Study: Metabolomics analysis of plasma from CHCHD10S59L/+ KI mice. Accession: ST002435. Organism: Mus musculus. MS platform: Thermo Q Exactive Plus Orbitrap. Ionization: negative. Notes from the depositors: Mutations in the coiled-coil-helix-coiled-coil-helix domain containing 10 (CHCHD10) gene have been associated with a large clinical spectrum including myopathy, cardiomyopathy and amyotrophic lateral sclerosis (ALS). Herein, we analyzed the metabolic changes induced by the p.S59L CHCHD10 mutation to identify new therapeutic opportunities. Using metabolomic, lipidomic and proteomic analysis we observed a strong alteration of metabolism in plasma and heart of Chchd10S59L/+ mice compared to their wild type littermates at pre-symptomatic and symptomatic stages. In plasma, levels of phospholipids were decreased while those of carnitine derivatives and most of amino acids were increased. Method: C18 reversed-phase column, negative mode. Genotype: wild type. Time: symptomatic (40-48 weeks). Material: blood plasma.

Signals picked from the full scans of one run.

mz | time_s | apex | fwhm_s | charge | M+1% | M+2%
329.249 | 870 | 1.6e6 | 2 | 1 | 23 | -
375.255 | 870 | 1.1e6 | 2 | 1 | 23 | -
117.918 | 871 | 1.4e6 | 2 | - | - | -
117.918 | 873 | 1.4e6 | 1 | - | - | -
351.255 | 873 | 1.7e6 | 2 | 1 | 24 | 4
305.249 | 874 | 1.6e6 | 2 | 1 | 20 | -
117.918 | 874 | 1.5e6 | 3 | - | - | -
281.249 | 877 | 1.9e7 | 3 | 1 | 17 | 2
349.237 | 877 | 5.0e6 | 3 | 1 | 20 | 2
417.224 | 877 | 3.2e6 | 3 | 1 | 24 | -
381.174 | 877 | 6.6e6 | 3 | 1 | 23 | 3
411.207 | 877 | 1.7e6 | 4 | 1 | 24 | 4
485.212 | 877 | 1.6e6 | 3 | 1 | 24 | 4
117.918 | 879 | 1.2e6 | 1 | - | - | -
331.265 | 882 | 1.3e6 | 3 | 1 | 20 | -
293.180 | 883 | 1.2e7 | 25 | - | - | -
294.183 | 884 | 1.8e6 | 24 | - | - | -
327.255 | 887 | 1.5e6 | 2 | 1 | 22 | 2
437.307 | 897 | 3.9e6 | 2 | 1 | 30 | 5
355.322 | 897 | 1.4e6 | 3 | - | - | -
132.922 | 899 | 1.5e6 | 68 | - | - | -
283.265 | 904 | 3.0e6 | 3 | 1 | 20 | -
351.252 | 904 | 1.4e6 | 3 | 1 | 23 | -
383.190 | 904 | 4.8e6 | 3 | 1 | 26 | 3
447.135 | 906 | 2.7e6 | 14 | 1 | 22 | -
834.552 | 906 | 2.5e6 | 5 | - | - | -
653.303 | 906 | 1.6e6 | 16 | 1 | 42 | -
835.556 | 908 | 1.2e6 | 5 | - | - | -
568.363 | 908 | 1.5e6 | 19 | 1 | 31 | 9
832.536 | 913 | 3.9e6 | 7 | - | - | -
833.540 | 915 | 2.0e6 | 7 | - | - | -
325.185 | 923 | 3.4e6 | 48 | - | - | -
818.557 | 927 | 2.1e6 | 6 | 1 | 45 | -
564.345 | 930 | 2.8e6 | 2 | 1 | 35 | -
862.583 | 932 | 1.3e6 | 7 | - | - | -
666.061 | 933 | 2.0e6 | 62 | - | - | -
860.568 | 940 | 1.8e6 | 9 | 1 | 55 | -
816.541 | 943 | 1.7e6 | 11 | - | - | -
457.373 | 944 | 8.1e6 | 6 | 1 | 30 | 4
535.386 | 955 | 1.8e6 | 61 | - | - | -
337.206 | 963 | 2.1e6 | 32 | - | - | -
519.391 | 977 | 1.6e6 | 3 | 1 | 33 | 9
115.920 | 982 | 1.2e8 | 3 | - | - | -
116.920 | 982 | 1.4e7 | 3 | 1 | 7 | 1
113.925 | 982 | 5.9e6 | 3 | - | - | -
549.402 | 982 | 3.8e6 | 3 | 1 | 39 | -
117.918 | 982 | 3.5e6 | 3 | 1 | 3 | -
132.922 | 982 | 3.2e6 | 2 | - | - | -
530.271 | 982 | 3.0e6 | 2 | 1 | 37 | -
337.206 | 982 | 2.8e6 | 2 | 1 | 15 | 16
485.274 | 982 | 2.4e6 | 2 | - | - | -
381.232 | 982 | 2.3e6 | 2 | 1 | 23 | 3
486.281 | 982 | 1.5e6 | 2 | 1 | 37 | 7
130.943 | 982 | 2.7e7 | 2 | 1 | 1 | 3
131.943 | 982 | 2.8e6 | 2 | 1 | 8 | -
128.949 | 982 | 1.2e6 | 2 | - | - | -
